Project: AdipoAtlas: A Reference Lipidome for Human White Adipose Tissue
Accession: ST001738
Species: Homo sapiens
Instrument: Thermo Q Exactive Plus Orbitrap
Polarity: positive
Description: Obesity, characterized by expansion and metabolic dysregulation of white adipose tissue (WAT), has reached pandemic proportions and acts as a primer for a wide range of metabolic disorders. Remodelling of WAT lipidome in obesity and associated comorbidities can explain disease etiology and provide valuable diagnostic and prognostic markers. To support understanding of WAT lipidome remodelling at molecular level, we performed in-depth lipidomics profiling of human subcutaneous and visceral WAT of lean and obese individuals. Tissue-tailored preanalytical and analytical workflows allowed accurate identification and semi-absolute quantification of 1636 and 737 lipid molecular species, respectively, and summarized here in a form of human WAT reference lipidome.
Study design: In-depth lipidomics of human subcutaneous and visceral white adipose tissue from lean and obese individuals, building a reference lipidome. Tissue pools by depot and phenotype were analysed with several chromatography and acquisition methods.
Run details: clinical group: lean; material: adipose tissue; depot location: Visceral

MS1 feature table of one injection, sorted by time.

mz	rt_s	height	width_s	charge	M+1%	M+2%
452.398	708	1.3e6	12	1	13	-
410.318	708	8.3e5	11	1	32	-
141.000	709	3.8e6	4	-	-	-
159.011	709	1.3e6	38	-	-	-
467.369	709	1.1e6	12	-	-	-
410.399	710	6.9e5	11	1	27	-
518.379	710	6.3e5	9	1	26	-
125.986	710	1.1e6	20	-	-	-
214.085	710	1.1e6	19	-	-	-
877.794	711	3.8e6	9	1	58	17
214.094	711	6.4e5	14	-	-	-
430.416	712	2.1e6	10	-	-	-
105.954	713	6.3e5	29	-	-	-
146.980	714	4.6e6	149	-	-	-
226.951	715	2.1e6	3	-	-	-
223.096	715	8.3e5	180	-	-	-
102.092	716	3.4e6	9	-	-	-
714.499	716	1.1e6	16	2	76	-
214.095	718	9.5e5	8	-	-	-
141.000	718	3.7e6	3	-	-	-
214.084	718	1.1e6	16	-	-	-
159.030	718	8.3e5	6	-	-	-
226.951	719	2.4e6	10	-	-	-
214.085	719	9.7e5	6	-	-	-
476.389	719	1.3e6	10	1	42	-
692.486	719	8.3e5	13	2	72	-
934.640	722	4.4e6	7	1	61	21
939.595	722	3.4e6	7	1	66	19
102.092	722	3.4e6	8	-	-	-
955.569	722	3.0e6	7	1	62	20
149.023	722	1.6e6	3	-	-	-
114.092	722	1.2e6	8	-	-	-
220.934	723	1.0e6	9	-	-	-
427.357	723	6.6e5	16	1	37	-
141.000	725	3.5e6	6	-	-	-
149.023	726	1.7e6	4	-	-	-
670.473	726	6.4e5	17	-	-	-
100.076	727	6.1e6	5	-	-	-
141.000	728	3.9e6	4	-	-	-
367.318	728	1.1e6	6	1	21	-
214.095	728	1.1e6	6	1	9	-
102.092	728	3.2e6	9	-	-	-
214.085	728	8.5e5	5	-	-	-
214.085	729	1.1e6	13	-	-	-
159.030	730	8.6e5	40	-	-	-
339.333	730	6.9e5	7	-	-	-
141.000	731	3.1e6	3	-	-	-
125.986	731	1.2e6	24	-	-	-
338.356	732	1.9e6	2	-	-	-
303.304	732	7.1e5	3	-	-	-
529.229	732	1.7e6	8	1	27	25
403.357	733	1.0e6	9	1	39	-
419.315	733	2.2e6	49	1	29	-
159.011	733	1.5e6	26	-	-	-
338.328	734	2.5e6	9	-	-	-
339.334	734	1.3e6	3	-	-	-
149.023	734	1.9e6	10	-	-	-
480.405	734	9.5e5	11	1	42	-
383.399	735	1.3e6	12	-	-	-
214.095	735	8.1e5	14	-	-	-
579.374	735	4.9e6	10	1	28	6
146.980	735	3.9e6	5	-	-	-
355.368	735	1.6e6	11	1	32	-
338.546	735	9.7e5	10	1	26	-
318.228	735	7.6e5	10	-	-	-
422.294	735	6.9e5	10	-	-	-
258.110	735	6.3e5	5	-	-	-
303.304	736	9.1e5	7	-	-	-
337.511	736	8.4e5	11	-	-	-
339.172	736	7.5e5	11	1	25	-
114.092	736	1.6e6	17	-	-	-
551.424	736	6.9e5	12	1	43	-
463.378	736	6.2e5	10	-	-	-
338.353	737	4.4e6	12	-	-	-
118.065	737	2.5e6	28	-	-	-
447.383	737	1.8e6	10	1	34	-
214.084	737	1.1e6	3	-	-	-
338.360	737	1.1e6	8	1	30	-
338.543	737	7.1e5	10	-	-	-
102.092	738	2.9e6	4	-	-	-
338.363	738	1.0e6	11	1	31	-
667.793	738	6.6e5	6	3	108	-
653.117	739	1.1e6	7	-	-	-
282.279	739	6.5e5	10	-	-	-
338.331	739	4.1e6	4	-	-	-
214.084	741	9.0e5	6	-	-	-
617.442	741	6.4e5	7	2	76	-
376.297	742	2.5e6	18	-	-	-
212.074	742	2.1e6	656	-	-	-
214.095	742	1.0e6	10	-	-	-
312.326	743	5.0e6	10	1	20	3
149.023	743	1.7e6	16	-	-	-
114.092	743	1.5e6	2	-	-	-
638.442	743	8.0e5	13	3	112	-
102.092	743	3.4e6	4	-	-	-
338.333	743	1.6e6	3	-	-	-
653.452	743	8.3e5	7	-	-	-
118.065	744	2.3e6	6	-	-	-
214.084	746	1.0e6	7	-	-	-
141.000	746	4.0e6	9	-	-	-
102.092	746	2.6e6	7	-	-	-
160.023	748	6.2e5	62	-	-	-
220.934	748	1.0e6	8	-	-	-
216.923	748	8.2e5	34	-	-	-
621.364	749	2.8e6	9	1	36	9
118.065	749	2.2e6	9	-	-	-
114.092	749	1.2e6	3	-	-	-
624.101	749	8.4e5	18	3	66	-
565.404	749	2.4e6	19	1	40	10
200.068	750	7.2e5	9	1	14	-
103.956	750	1.4e6	9	-	-	-
595.429	750	6.6e5	7	2	88	-
445.367	751	8.6e5	9	1	31	-
102.092	752	2.8e6	6	-	-	-
424.334	752	7.1e5	11	1	25	-
623.767	753	9.0e5	13	1	28	-
485.360	753	6.9e5	22	-	-	-
442.425	754	9.1e5	10	1	34	-
464.407	754	6.5e5	10	-	-	-
226.951	756	2.5e6	4	1	4	-
609.091	756	9.9e5	15	3	92	-
125.986	757	1.0e6	40	-	-	-
114.092	758	1.2e6	10	-	-	-
220.935	758	1.1e6	17	-	-	-
141.000	759	3.9e6	13	-	-	-
102.092	759	2.5e6	5	-	-	-
100.076	759	5.9e6	9	-	-	-
976.650	759	1.6e6	8	1	63	21
214.084	759	1.2e6	5	-	-	-
165.091	759	8.2e5	11	-	-	-
981.606	759	6.4e5	9	1	71	26
283.206	760	9.1e5	19	-	-	-
594.416	760	7.6e5	16	3	95	-
997.580	760	7.0e5	8	1	63	25
587.386	760	9.2e5	11	1	45	-
573.416	760	7.4e5	9	2	73	-
463.378	761	9.4e5	16	1	35	-
226.951	764	2.5e6	9	-	-	-
159.030	764	7.9e5	10	-	-	-
149.023	764	1.7e6	17	-	-	-
214.095	767	1.1e6	21	-	-	-
102.092	768	2.7e6	8	-	-	-
551.403	768	8.7e5	8	2	53	-
184.073	768	8.5e5	3	-	-	-
114.092	768	1.2e6	8	-	-	-
838.581	770	7.5e5	17	-	-	-
159.011	772	1.4e6	27	-	-	-
669.494	772	6.2e6	10	1	41	8
184.073	772	1.3e6	9	1	6	-
737.481	772	1.2e6	11	1	40	12
839.082	772	7.1e5	16	2	58	-
214.084	773	1.1e6	12	-	-	-
844.518	774	7.2e5	8	-	-	-
808.568	774	6.6e5	9	1	22	-
829.547	775	3.8e6	9	1	27	5
806.562	776	4.9e6	10	1	45	-
101.080	776	6.2e5	42	-	-	-
223.096	777	8.6e5	66	-	-	-
419.352	777	2.8e6	10	1	29	4
816.567	777	9.2e5	16	2	88	-
366.373	777	6.8e5	10	1	32	-
226.951	779	1.8e6	7	-	-	-
214.084	779	1.5e6	4	-	-	-
214.085	779	1.2e6	3	-	-	-
184.073	779	6.7e5	7	-	-	-
121.966	779	6.7e5	7	-	-	-
220.935	780	9.6e5	7	-	-	-
217.089	780	9.4e5	368	-	-	-
141.000	781	4.1e6	12	-	-	-
102.092	781	2.9e6	5	-	-	-
118.065	781	2.3e6	9	-	-	-
159.030	781	7.9e5	16	-	-	-
794.554	783	8.8e5	16	2	94	-
149.023	783	1.7e6	5	-	-	-
214.084	784	9.4e5	6	-	-	-
141.000	784	3.7e6	2	-	-	-
214.084	784	1.1e6	7	-	-	-
118.065	786	2.1e6	3	-	-	-
102.092	788	3.4e6	7	-	-	-
405.303	788	7.0e5	11	1	30	-
772.541	788	8.1e5	18	2	87	-
118.065	789	2.2e6	9	-	-	-
214.095	789	1.1e6	11	-	-	-
226.951	790	2.5e6	11	-	-	-
149.023	790	1.7e6	7	-	-	-
220.935	790	1.0e6	13	-	-	-
214.084	791	1.4e6	16	-	-	-
473.360	792	1.5e6	16	1	31	5
750.528	792	6.9e5	17	1	45	-
114.092	792	1.2e6	10	-	-	-
141.000	793	4.2e6	6	-	-	-
352.357	793	9.0e5	11	1	25	-
102.092	794	2.8e6	7	-	-	-
226.951	794	2.0e6	8	-	-	-
121.966	794	7.0e5	37	-	-	-
751.030	794	6.2e5	18	-	-	-
146.980	796	4.6e6	162	-	-	-
125.986	796	1.0e6	10	-	-	-
164.013	796	9.0e5	178	-	-	-
165.091	797	8.5e5	4	-	-	-
